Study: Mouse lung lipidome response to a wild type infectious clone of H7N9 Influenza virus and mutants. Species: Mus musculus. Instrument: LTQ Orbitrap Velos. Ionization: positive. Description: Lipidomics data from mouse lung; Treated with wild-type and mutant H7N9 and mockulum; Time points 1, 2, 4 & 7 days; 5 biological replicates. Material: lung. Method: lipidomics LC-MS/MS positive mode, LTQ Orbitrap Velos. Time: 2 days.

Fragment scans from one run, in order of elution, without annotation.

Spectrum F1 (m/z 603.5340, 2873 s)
- 135.0707/37
- 137.1052/25
- 149.0208/33
- 163.0757/32
- 175.0535/27
- 245.2383/36
- 247.1942/85
- 263.1646/117
- 265.1740/327
- 267.2971/45
- 319.1920/124
- 321.2328/111
- 511.5992/22
- 529.4873/94
- 545.3853/50
- 547.5309/43
- 585.4717/63
- 603.5413/999

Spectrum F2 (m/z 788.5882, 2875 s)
- 183.9587/155
- 603.5541/999
- 604.9232/23
- 616.5514/24
- 647.5231/403
- 730.5612/99
- 770.6030/65

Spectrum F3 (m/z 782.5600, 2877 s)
- 183.9946/999
- 184.9639/205
- 186.0674/74
- 422.2476/154
- 564.3949/62
- 565.5253/57
- 641.5466/28
- 723.6427/59
- 764.5645/45
- 782.5510/46

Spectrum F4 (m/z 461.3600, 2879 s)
- 113.1304/24
- 141.0858/651
- 149.0367/86
- 155.1523/452
- 274.2509/28
- 289.2466/783
- 303.2112/556
- 307.1895/167
- 321.2982/98
- 357.0789/23
- 445.2192/999

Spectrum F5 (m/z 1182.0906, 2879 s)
- 573.0768/172
- 601.1563/395
- 673.1705/184
- 701.0673/701
- 1163.1594/27
- 1164.2061/178
- 1165.0641/999
- 1165.7518/26

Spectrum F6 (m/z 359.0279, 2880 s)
- 123.0365/65
- 138.1226/120
- 150.1968/57
- 173.1173/81
- 177.1154/52
- 209.1961/99
- 250.2018/50
- 256.2285/147
- 271.1297/57
- 275.2648/77
- 280.2531/61
- 296.2622/206
- 299.1000/145
- 313.1310/353
- 314.2916/999
- 317.1307/403
- 341.2912/617
- 342.1786/185

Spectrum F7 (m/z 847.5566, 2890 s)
- 184.1093/354
- 461.3922/372
- 476.3239/102
- 477.4545/120
- 548.6464/86
- 603.6479/87
- 662.5652/999
- 675.5404/151
- 749.9274/91
- 766.7825/106
- 787.6575/147
- 788.7567/170
- 789.6772/228
- 802.6395/104
- 815.7059/92
- 829.5546/651
- 830.8370/164
- 847.5620/324

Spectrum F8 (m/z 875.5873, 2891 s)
- 219.0859/153
- 346.1415/51
- 362.2346/64
- 564.3682/195
- 577.5264/551
- 579.4219/64
- 604.6008/99
- 624.4211/999
- 690.7612/97
- 742.5153/46
- 743.5334/88
- 783.6304/160
- 787.5487/68
- 793.5736/38
- 799.5417/535
- 828.6561/62
- 830.4592/66
- 857.5223/53

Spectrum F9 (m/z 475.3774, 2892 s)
- 99.0733/445
- 113.1407/274
- 141.0446/757
- 148.9619/157
- 155.0427/524
- 166.9997/109
- 169.0820/353
- 289.1079/999
- 303.1621/628
- 307.1486/539
- 317.1135/710
- 321.1954/403
- 335.2039/394
- 339.3931/59
- 412.2585/59
- 419.2067/177
- 430.2632/73
- 457.3560/176

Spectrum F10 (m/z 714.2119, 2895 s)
- 184.0629/37
- 266.9312/32
- 355.0801/700
- 371.0803/999
- 371.8839/31
- 373.1864/30
- 429.2372/30
- 454.4490/30
- 519.2955/41
- 531.4708/56
- 573.5148/397
- 574.6298/24
- 609.1485/21
- 654.3892/60
- 655.5046/624
- 669.5033/78
- 695.7493/81
- 696.5122/96

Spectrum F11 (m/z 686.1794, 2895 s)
- 149.0448/130
- 184.0727/102
- 221.0849/178
- 223.0638/142
- 225.0436/181
- 281.0521/148
- 285.0099/259
- 299.0620/248
- 341.0166/241
- 342.0159/122
- 343.0181/196
- 355.0695/999
- 357.0669/219
- 359.0288/378
- 360.0287/210
- 361.0263/298
- 429.0858/106
- 431.0876/119

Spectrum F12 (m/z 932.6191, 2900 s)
- 268.9804/24
- 286.9901/999
- 287.9936/161
- 305.0013/35

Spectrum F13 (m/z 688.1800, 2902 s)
- 266.9908/33
- 355.0284/382
- 356.0291/262
- 357.0408/471
- 357.8448/30
- 371.0622/772
- 372.0554/443
- 373.0613/995
- 373.8729/45
- 375.1526/54
- 431.0670/76
- 432.1718/34
- 433.1429/32
- 547.4772/999
- 548.3935/31
- 669.5320/35
- 670.5377/113
- 671.3019/71

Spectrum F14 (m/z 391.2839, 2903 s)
- 71.0916/153
- 113.0606/402
- 148.9626/999
- 166.9726/254
- 261.0086/266
- 279.0546/968
- 279.6888/44
- 373.3103/101
- 374.3260/20

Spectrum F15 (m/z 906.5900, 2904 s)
- 286.9688/395
- 341.0764/168
- 355.1342/768
- 385.3461/112
- 429.0107/999
- 430.1636/199
- 522.4200/161
- 591.6067/131
- 601.5682/460
- 647.4362/117
- 819.5812/223
- 821.5192/133
- 843.6326/162
- 846.5529/128
- 848.6478/274
- 861.7107/265
- 888.7184/650
- 889.5681/252

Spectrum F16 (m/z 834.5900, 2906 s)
- 183.9828/103
- 207.8729/88
- 237.0506/29
- 258.0550/28
- 355.0095/51
- 357.1095/41
- 577.5312/65
- 627.6693/91
- 649.5437/999
- 650.5869/41
- 693.5924/39
- 736.6979/45
- 747.5146/379
- 748.6012/32
- 752.6211/103
- 774.6348/32
- 791.4506/42
- 816.7653/46

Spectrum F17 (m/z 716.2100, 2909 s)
- 184.0742/560
- 355.0819/201
- 356.1640/78
- 357.0309/155
- 371.0925/283
- 372.1935/55
- 373.0761/334
- 429.1646/291
- 445.1949/151
- 547.4654/121
- 574.6447/157
- 575.5970/999
- 656.4714/140
- 667.2209/204
- 681.1976/115
- 697.6349/59
- 698.5848/131
- 699.6293/92

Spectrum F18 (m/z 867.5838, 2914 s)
- 184.0706/134
- 475.2063/97
- 604.6263/349
- 660.7642/117
- 681.6730/96
- 682.7389/999
- 735.5265/96
- 769.7283/105
- 780.4255/118
- 782.5723/267
- 793.6034/109
- 804.5874/93
- 807.1182/135
- 807.7781/110
- 808.6525/86
- 824.6792/105
- 836.8130/94
- 849.5464/411

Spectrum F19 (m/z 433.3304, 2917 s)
- 98.9843/999
- 149.0233/561
- 208.9525/119
- 210.9501/139
- 239.0001/27

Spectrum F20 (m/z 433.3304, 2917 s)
- 85.0795/302
- 99.0762/143
- 127.0115/590
- 141.0526/619
- 148.9483/161
- 210.9560/37
- 239.0801/35
- 275.1128/829
- 289.0717/999
- 293.0512/232
- 307.1255/215
- 318.9502/65
- 320.8181/342
- 322.8526/305
- 345.0135/37
- 388.3218/39
- 415.4017/118
- 416.2620/28

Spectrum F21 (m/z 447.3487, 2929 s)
- 85.1044/172
- 99.0904/151
- 141.0282/704
- 148.9106/57
- 289.0574/999
- 307.1138/324
- 431.0365/39

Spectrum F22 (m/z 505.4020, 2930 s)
- 281.0756/82
- 282.9430/153
- 301.1402/77
- 375.2292/84
- 415.7691/81
- 417.1570/116
- 431.2276/120
- 442.2935/134
- 445.4498/73
- 447.1906/260
- 459.3001/149
- 460.2375/999
- 469.3062/122
- 486.6865/116
- 487.3991/784
- 488.2744/290
- 489.1526/129
- 496.7023/80

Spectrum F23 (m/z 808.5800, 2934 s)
- 183.9909/999
- 184.9942/226
- 185.9714/50
- 623.5317/101
- 667.5820/27
- 749.5878/30
- 790.5746/25

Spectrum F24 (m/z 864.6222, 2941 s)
- 184.0813/300
- 579.9562/81
- 603.6094/81
- 679.7056/999
- 681.6075/167
- 766.4301/109
- 777.6339/113
- 778.6195/80
- 779.5835/694
- 782.6987/77
- 783.7264/138
- 801.6592/185
- 804.7750/77
- 805.5670/122
- 806.6804/256
- 819.2773/82
- 846.6925/487
- 847.6536/77

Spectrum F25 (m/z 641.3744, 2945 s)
- 195.0081/999
- 195.9504/92
- 213.2285/57
- 335.3374/80
- 341.3049/87
- 355.3920/335
- 506.3425/66
- 560.5958/125
- 577.5391/82
- 578.5953/261
- 581.5176/122
- 583.3352/98
- 596.6345/157
- 608.7989/81
- 609.5132/57
- 622.7708/168
- 623.5787/370
- 624.4761/149

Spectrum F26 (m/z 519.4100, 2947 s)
- 184.0814/92
- 264.2998/247
- 265.3263/148
- 281.0659/152
- 417.4098/80
- 438.4305/97
- 445.3506/145
- 456.3664/163
- 460.3821/73
- 461.3863/245
- 462.3989/76
- 473.5401/191
- 474.4196/683
- 500.5240/113
- 501.5453/999
- 502.5359/471
- 503.2331/284
- 511.0880/80

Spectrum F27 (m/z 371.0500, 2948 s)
- 111.0563/38
- 128.9942/124
- 147.0222/99
- 161.0223/37
- 194.9973/228
- 203.0946/30
- 241.1390/118
- 259.2219/456
- 269.0134/57
- 295.0800/151
- 311.0804/105
- 325.3942/47
- 326.2350/42
- 328.9922/999
- 329.8192/45
- 353.0491/298
- 354.2525/25
- 355.0609/375

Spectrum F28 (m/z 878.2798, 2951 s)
- 128.0795/51
- 146.9818/159
- 184.0731/999
- 234.7769/47
- 299.0636/65
- 302.3248/44
- 305.9801/386
- 323.6874/49
- 341.0172/80
- 355.0695/276
- 359.0311/76
- 390.2307/45
- 506.1137/52
- 637.1539/48
- 695.5013/272
- 735.9355/43
- 791.4541/217
- 816.5920/49

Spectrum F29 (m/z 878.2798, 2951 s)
- 223.0672/46
- 266.9664/96
- 281.0057/234
- 296.9626/67
- 340.9837/111
- 355.0093/999
- 371.0350/273
- 429.0570/279
- 445.0693/328
- 503.1023/287
- 519.0527/99
- 577.0840/141
- 593.2107/49
- 791.4178/99
- 814.4960/82
- 815.2111/486
- 819.5924/164
- 860.5571/65

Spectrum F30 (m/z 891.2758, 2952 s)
- 603.6245/371
- 606.1615/425
- 607.1753/448
- 627.7448/382
- 628.6628/884
- 629.7136/230
- 631.6388/217
- 705.7751/262
- 706.7373/225
- 725.6974/218
- 797.6042/279
- 803.6074/314
- 804.5492/348
- 830.6821/402
- 832.6582/217
- 833.7977/203
- 872.6804/702
- 873.6743/999

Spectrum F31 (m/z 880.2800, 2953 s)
- 280.9644/197
- 281.9468/138
- 355.0167/896
- 356.0714/406
- 357.0220/539
- 371.0143/309
- 372.1713/153
- 373.1228/208
- 429.1229/188
- 431.0369/207
- 445.1010/167
- 447.1412/199
- 504.2711/140
- 505.1364/213
- 793.4839/539
- 817.0526/999
- 820.5726/175
- 862.7379/128

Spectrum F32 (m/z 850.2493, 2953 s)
- 95.0879/52
- 120.9662/204
- 124.0369/52
- 184.0732/562
- 205.0583/60
- 222.0135/999
- 223.0171/138
- 224.0178/106
- 238.2573/52
- 263.0406/56
- 286.7042/51
- 301.1794/53
- 355.0658/78
- 416.4337/54
- 454.8632/51
- 599.9119/51
- 651.5197/107
- 653.5908/56

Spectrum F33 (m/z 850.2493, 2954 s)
- 221.9221/191
- 222.9466/56
- 266.9717/49
- 281.0687/103
- 341.0520/62
- 355.0310/599
- 371.0403/169
- 429.1120/180
- 445.0706/194
- 503.0592/189
- 519.1625/78
- 577.1121/130
- 650.5559/149
- 651.5656/45
- 748.6140/129
- 749.5826/43
- 815.1123/999
- 832.6160/59

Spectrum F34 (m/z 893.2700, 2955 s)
- 415.0806/379
- 552.3907/693
- 608.2336/549
- 611.2994/435
- 627.7443/600
- 697.6534/444
- 708.5695/999
- 747.5530/667
- 806.3264/691
- 808.6115/600
- 818.6401/475
- 829.7612/811
- 832.5782/378
- 833.5862/695
- 835.7128/393
- 874.7732/476
- 875.5972/977
- 876.9008/336

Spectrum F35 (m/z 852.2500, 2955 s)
- 281.0745/83
- 355.0875/233
- 356.0409/135
- 357.1426/227
- 371.1227/67
- 372.2369/69
- 373.1426/51
- 429.1801/70
- 445.2601/59
- 447.1318/61
- 503.1811/75
- 504.1489/50
- 505.2080/106
- 579.1641/107
- 669.6301/60
- 793.5465/242
- 815.9800/77
- 817.1696/999

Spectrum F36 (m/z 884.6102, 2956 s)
- 258.0025/521
- 283.1237/22
- 624.5131/36
- 627.5841/999
- 628.5331/72
- 699.6589/102
- 783.5485/423
- 796.5009/27
- 797.5338/112
- 802.5830/72
- 803.6448/26
- 821.3936/60
- 824.5558/31
- 826.7402/41
- 848.6227/30
- 852.3934/44
- 865.7441/45
- 866.5363/92

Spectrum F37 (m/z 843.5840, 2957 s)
- 100.9087/25
- 104.1069/33
- 133.0385/27
- 135.8894/25
- 141.9348/22
- 184.0731/999
- 185.0765/214
- 186.0779/112
- 207.0521/85
- 219.0494/43
- 221.0679/104
- 237.0641/36
- 262.9049/25
- 305.9790/50
- 477.2385/27
- 514.3346/25
- 809.5848/29

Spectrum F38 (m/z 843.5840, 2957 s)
- 184.0812/254
- 185.0361/173
- 519.4330/130
- 583.6451/366
- 644.6339/156
- 651.7972/228
- 656.4900/102
- 658.6891/649
- 660.5222/93
- 726.5621/119
- 756.6099/141
- 783.5979/271
- 784.5580/255
- 785.6077/152
- 798.5537/220
- 807.5743/203
- 825.5464/999
- 826.5322/150

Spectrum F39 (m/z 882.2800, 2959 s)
- 184.0963/194
- 281.0526/204
- 355.1990/344
- 356.0473/395
- 357.1075/454
- 358.1017/306
- 359.1829/241
- 371.1251/210
- 373.1017/319
- 431.1003/365
- 447.1476/237
- 448.1455/180
- 507.2522/353
- 581.1304/227
- 794.5026/200
- 818.6566/358
- 819.3555/999
- 863.6093/207

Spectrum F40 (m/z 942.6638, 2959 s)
- 292.1465/133
- 309.3197/105
- 628.8151/118
- 668.9974/187
- 731.6029/191
- 757.6310/110
- 780.6798/150
- 782.5885/162
- 802.6554/316
- 866.4260/125
- 879.6393/200
- 882.6031/193
- 883.5499/102
- 896.5204/148
- 906.6195/223
- 924.7533/999
- 925.7585/395
- 934.4645/140

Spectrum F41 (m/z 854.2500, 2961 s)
- 184.0578/193
- 355.1011/105
- 356.1068/147
- 357.0690/210
- 358.0879/87
- 359.0685/99
- 373.1636/92
- 431.1170/67
- 432.1618/56
- 505.2400/83
- 579.1056/61
- 669.4810/87
- 794.6201/95
- 795.6239/188
- 803.1088/64
- 817.6897/79
- 819.1411/999
- 836.7500/93

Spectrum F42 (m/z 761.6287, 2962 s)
- 183.9594/999
- 184.9120/129
- 506.1223/25
- 523.2847/29
- 576.6086/60
- 620.4214/266
- 621.4673/22
- 701.4554/45
- 702.4662/69
- 703.4979/21
- 717.5585/30
- 718.4377/248
- 725.5417/26
- 743.4722/198
- 744.5074/35

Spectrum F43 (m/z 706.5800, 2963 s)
- 124.9997/27
- 184.0731/999
- 185.0767/190
- 186.0775/140

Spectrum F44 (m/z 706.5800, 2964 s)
- 183.9983/999
- 184.9830/365
- 185.9937/286
- 186.9503/41
- 688.5293/187

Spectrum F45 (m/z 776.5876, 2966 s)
- 184.0114/806
- 385.4461/61
- 392.3286/169
- 498.3362/55
- 591.6783/352
- 593.6824/104
- 635.5540/999
- 636.4285/74
- 650.6588/103
- 652.7301/67
- 716.6351/70
- 717.5609/388
- 718.6669/783
- 733.3879/169
- 740.6979/92
- 757.7651/76
- 758.6467/627
- 759.6823/116

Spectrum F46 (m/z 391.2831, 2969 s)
- 113.0771/353
- 148.9865/923
- 166.9038/184
- 260.9799/218
- 279.1043/999
- 355.3036/26
- 373.2511/149
- 374.3947/25

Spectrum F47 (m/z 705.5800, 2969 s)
- 124.9997/26
- 184.0731/999
- 185.0768/261
- 186.0775/121

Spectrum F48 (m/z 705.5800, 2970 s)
- 183.9997/999
- 184.9997/324
- 185.9964/148
- 687.5678/175

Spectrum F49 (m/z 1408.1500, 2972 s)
- 685.6717/23
- 686.5961/32
- 703.6152/538
- 704.6165/999
- 705.6368/512
- 717.7863/31
- 718.7489/37
- 719.7069/33
- 886.6675/251
- 887.6957/587
- 888.7108/493

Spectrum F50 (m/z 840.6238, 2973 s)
- 184.0315/258
- 207.0019/27
- 634.5300/22
- 653.7428/21
- 654.6753/33
- 655.6351/999
- 781.5931/73
- 782.6313/565
- 822.6949/57

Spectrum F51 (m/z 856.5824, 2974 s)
- 183.9890/999
- 546.4595/21
- 671.5342/167
- 769.5585/111
- 797.5151/50
- 821.3024/21
- 838.6063/70

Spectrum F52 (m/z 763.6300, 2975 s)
- 184.0096/999
- 184.9886/127
- 186.0465/42
- 577.8828/98
- 578.5663/830
- 592.6469/70
- 621.5198/87
- 622.5093/723
- 623.6146/88
- 666.6506/49
- 703.6038/46
- 704.6488/152
- 705.5604/109
- 725.5856/40
- 727.7803/63
- 733.5085/41
- 745.5861/425
- 746.6445/87

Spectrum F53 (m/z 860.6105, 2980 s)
- 184.1115/116
- 207.9332/169
- 258.0912/229
- 262.0639/76
- 404.3428/70
- 603.5894/333
- 653.5933/281
- 675.5648/999
- 759.6104/181
- 762.6434/61
- 773.5223/561
- 778.6018/90
- 800.6735/127
- 801.5228/138
- 802.7358/61
- 828.6188/73
- 842.0210/131
- 842.8135/511

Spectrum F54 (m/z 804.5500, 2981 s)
- 183.9970/170
- 619.6057/32
- 621.5244/181
- 741.2715/20
- 744.5891/58
- 745.5254/999
- 746.5425/59
- 785.7368/24
- 786.7496/57

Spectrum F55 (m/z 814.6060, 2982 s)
- 93.0701/25
- 95.0855/32
- 105.0699/22
- 109.0761/38
- 119.0853/25
- 124.9998/38
- 184.0731/999
- 185.0773/64
- 207.0527/536
- 208.0566/77
- 341.3053/35
- 629.5440/75
- 673.5202/112

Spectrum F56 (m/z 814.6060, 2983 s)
- 184.0178/135
- 207.0239/104
- 544.3656/34
- 607.5480/29
- 608.5321/68
- 627.5332/58
- 628.5696/96
- 629.5991/999
- 673.5792/835
- 674.4642/26
- 754.5808/21
- 755.5713/50
- 756.6047/543
- 782.6766/20
- 795.7202/23
- 796.6399/144
- 797.6979/24

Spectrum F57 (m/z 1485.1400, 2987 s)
- 703.6180/538
- 704.6458/51
- 717.6755/39
- 780.6100/24
- 781.6279/59
- 782.6470/898
- 783.7386/24
- 796.6210/93
- 963.7360/31
- 964.8085/94
- 965.6941/999

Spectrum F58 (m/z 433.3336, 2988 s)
- 98.9842/999
- 109.1013/26
- 149.0231/287
- 208.9526/147
- 210.9499/174
- 320.9183/25
- 414.3368/34
- 415.3394/61

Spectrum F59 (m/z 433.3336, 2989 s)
- 85.1161/273
- 99.0853/169
- 127.0596/550
- 141.0712/674
- 148.9362/166
- 275.0653/999
- 289.1211/989
- 293.1713/297
- 307.1883/272
- 320.8683/438
- 322.9207/325
- 345.2532/59
- 397.4162/82
- 398.3748/56
- 414.3837/117
- 415.3243/368
- 416.2764/105
- 433.3382/161

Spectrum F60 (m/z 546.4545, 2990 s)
- 325.3643/34
- 361.3298/63
- 416.3398/43
- 429.7085/37
- 446.5421/39
- 447.3806/999
- 465.3639/110
- 483.2663/199
- 486.5296/65
- 487.3568/45
- 488.3885/65
- 501.2820/202
- 502.1096/45
- 511.4146/59
- 527.9191/44
- 528.5530/536
- 529.4169/292
- 537.4346/30
